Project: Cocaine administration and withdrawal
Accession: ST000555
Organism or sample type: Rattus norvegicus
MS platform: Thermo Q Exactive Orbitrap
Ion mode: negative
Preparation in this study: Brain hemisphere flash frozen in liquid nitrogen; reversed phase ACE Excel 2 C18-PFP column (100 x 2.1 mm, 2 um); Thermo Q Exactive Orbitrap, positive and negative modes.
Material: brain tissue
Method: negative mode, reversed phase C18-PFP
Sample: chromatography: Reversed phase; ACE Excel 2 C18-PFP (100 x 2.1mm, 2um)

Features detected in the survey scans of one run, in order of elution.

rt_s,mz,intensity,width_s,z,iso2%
40,725.0,2.4e4,2,-,-
40,942.8,2.4e4,2,-,-
40,777.6,2.3e4,4,-,-
40,840.9,2.3e4,4,1,-
40,735.3,2.3e4,3,-,-
40,532.7,2.3e4,3,-,-
40,827.8,2.3e4,2,-,-
40,835.5,2.2e4,3,-,-
40,512.7,2.2e4,3,-,-
40,740.9,2.2e4,4,-,-
40,703.7,2.2e4,3,-,-
40,421.0,2.1e4,2,-,-
40,590.9,2.1e4,3,-,-
40,949.3,2.1e4,4,-,-
40,519.9,2.1e4,4,-,-
40,804.2,2.0e4,2,-,-
40,847.8,2.0e4,3,-,-
40,877.7,2.0e4,2,-,-
40,230.0,2.0e4,3,-,-
40,489.9,2.0e4,3,-,-
40,754.8,1.9e4,3,-,-
40,891.4,1.9e4,2,-,-
40,868.2,1.9e4,4,-,-
40,831.0,1.9e4,4,-,-
40,809.8,1.9e4,5,-,-
40,527.9,1.8e4,4,-,-
40,918.8,1.8e4,5,-,-
40,585.5,1.8e4,3,-,-
40,641.8,1.8e4,3,-,-
40,653.7,1.8e4,2,-,-
40,913.9,1.8e4,4,-,-
40,969.0,1.8e4,3,-,-
40,850.5,1.8e4,4,-,-
40,517.7,1.8e4,3,-,-
40,470.0,1.8e4,4,-,-
40,561.8,1.7e4,5,-,-
40,614.2,1.7e4,2,-,-
40,474.9,1.6e4,4,-,-
40,920.7,1.6e4,3,-,-
40,813.4,1.6e4,2,-,-
40,630.9,1.5e4,4,-,-
40,469.0,1.4e4,4,-,-
40,908.8,1.4e4,5,-,-
40,910.9,1.3e4,2,-,-
40,446.9,1.3e4,6,-,-
40,588.2,1.3e4,5,-,-
40,562.8,1.1e4,4,-,-
40,270.0,4.6e4,3,-,-
40,400.0,3.3e4,3,-,-
40,422.9,3.2e4,2,-,-
40,980.9,2.8e4,3,-,-
40,704.7,2.8e4,3,-,-
40,416.0,2.8e4,2,-,-
40,310.1,2.7e4,3,-,-
40,879.0,2.7e4,3,-,-
40,274.1,2.6e4,2,-,-
40,744.0,2.5e4,4,1,-
40,748.0,2.4e4,2,-,-
40,798.5,2.4e4,3,-,-
40,785.0,2.4e4,4,-,-
40,760.9,2.3e4,2,-,-
40,974.0,2.3e4,4,-,-
40,748.9,2.3e4,2,1,-
40,752.4,2.3e4,3,-,-
40,439.1,2.3e4,3,-,-
40,932.8,2.0e4,2,-,-
40,640.0,1.9e4,2,-,-
40,549.9,1.9e4,5,-,-
40,560.9,1.7e4,4,-,-
40,446.1,1.6e4,2,-,-
40,992.3,1.6e4,3,-,-
40,452.9,1.4e4,5,-,-
40,596.9,1.4e4,2,-,-
40,212.1,1.4e4,2,-,-
40,465.9,1.4e4,4,-,-
40,568.8,1.3e4,4,-,-
40,889.8,1.3e4,6,-,-
40,265.0,1.2e4,5,-,-
41,358.2,5.2e4,3,-,-
41,364.1,3.7e4,5,-,-
41,403.0,3.7e4,2,-,-
41,328.0,3.3e4,2,-,-
41,497.0,3.2e4,2,1,-
41,410.0,2.9e4,3,-,-
41,285.1,2.9e4,4,-,-
41,794.8,2.8e4,3,-,-
41,492.9,2.8e4,3,-,-
41,863.9,2.7e4,4,-,-
41,870.1,2.7e4,2,-,-
41,219.0,2.7e4,3,-,-
41,393.0,2.6e4,5,-,-
41,381.9,2.5e4,3,-,-
41,543.8,2.5e4,4,-,-
41,732.1,2.4e4,5,-,-
41,409.0,2.4e4,3,-,-
41,935.0,2.3e4,2,-,-
41,995.8,2.3e4,2,-,-
41,624.1,2.2e4,5,-,-
41,523.8,2.2e4,4,-,-
41,480.9,2.2e4,3,-,-
41,116.1,2.2e4,3,-,-
41,148.1,2.1e4,2,-,-
41,766.6,2.1e4,3,-,-
41,905.9,2.0e4,3,-,-
41,434.0,1.9e4,3,-,-
41,772.1,1.9e4,2,-,-
41,850.9,1.8e4,4,-,-
41,199.1,1.8e4,4,-,-
41,417.9,1.7e4,4,-,-
41,555.9,1.3e4,4,-,-
41,388.0,5.3e4,2,-,-
41,280.0,5.0e4,3,1,-
41,149.0,4.7e4,2,-,-
41,331.1,4.1e4,3,-,-
41,411.1,4.1e4,2,-,-
41,442.9,3.5e4,2,-,-
41,287.0,3.0e4,5,-,-
41,620.9,2.7e4,4,-,-
41,441.7,2.5e4,3,-,-
41,371.0,2.4e4,4,-,-
41,202.9,2.2e4,2,-,-
41,614.9,2.2e4,3,-,-
41,618.9,2.0e4,2,-,-
41,767.3,2.0e4,3,-,-
41,931.8,1.9e4,4,-,-
41,507.9,1.9e4,2,-,-
41,868.9,1.9e4,2,-,-
41,622.1,1.8e4,2,-,-
41,584.0,1.8e4,4,-,-
41,239.0,1.6e4,4,-,-
41,362.0,1.4e4,5,-,-
41,970.7,1.3e4,2,-,-
41,436.9,5.2e4,2,-,-
41,350.1,3.9e4,2,-,-
41,252.1,3.6e4,4,-,-
41,130.2,3.0e4,2,-,-
41,166.1,2.9e4,2,-,-
41,429.4,2.6e4,2,-,-
41,698.8,2.1e4,2,-,-
41,363.0,2.0e4,5,-,-
41,349.1,1.9e4,4,-,-
41,617.1,1.7e4,5,-,-
41,384.4,1.6e4,2,-,-
41,106.1,1.5e4,2,-,-
41,85.0,1.3e4,1,-,-
41,506.1,1.2e4,2,-,-
41,414.9,9.5e3,2,-,-
42,346.1,4.8e4,3,-,-
42,151.1,4.5e4,2,-,-
42,160.4,4.1e4,2,-,-
42,355.1,3.6e4,2,-,-
42,228.1,3.0e4,2,-,-
42,231.1,3.0e4,3,-,-
42,277.0,2.2e4,3,-,-
42,209.1,2.1e4,2,-,-
42,424.0,1.9e4,4,-,-
42,565.0,1.8e4,3,-,-
42,170.2,1.6e4,2,-,-
42,153.1,1.5e4,2,-,-
42,534.0,1.5e4,2,-,-
42,132.1,8.6e3,1,-,-
42,385.2,5.0e4,1,1,-
42,354.0,4.0e4,2,-,-
42,338.1,3.7e4,3,-,-
42,521.1,3.7e4,3,-,-
42,369.0,3.1e4,3,-,-
42,302.1,2.7e4,5,-,-
42,121.1,2.4e4,2,-,-
42,559.0,2.2e4,1,-,-
42,257.0,1.8e4,1,-,-
42,109.0,1.5e4,1,-,-
42,378.2,1.3e4,1,-,-
42,133.0,1.0e4,1,-,-
42,512.1,1.0e4,2,-,-
43,544.0,3.9e4,2,-,-
43,103.1,3.6e4,4,-,-
43,379.0,2.2e4,5,-,-
43,524.4,1.8e4,2,-,-
43,872.8,1.2e4,1,-,-
43,698.4,9.2e3,2,-,-
43,723.8,8.5e3,1,-,-
43,670.7,5.1e4,2,1,-
43,502.1,4.2e4,2,-,-
43,844.2,3.6e4,3,-,-
43,524.8,1.5e4,4,-,-
43,552.1,9.5e3,2,-,-
43,856.8,9.5e3,3,1,-
43,432.5,8.1e3,2,-,-
43,713.0,7.9e3,2,-,-
43,327.5,7.5e3,3,-,-
44,772.8,3.3e4,2,-,-
44,540.8,2.5e4,4,-,-
44,948.8,2.4e4,2,-,-
44,176.1,1.8e4,2,-,-
44,877.1,1.2e4,2,-,-
44,554.1,1.1e4,2,-,-
44,811.3,7.6e3,2,-,-
44,883.1,4.4e4,2,1,-
44,708.9,3.2e4,3,1,-
44,940.9,1.8e4,4,-,-
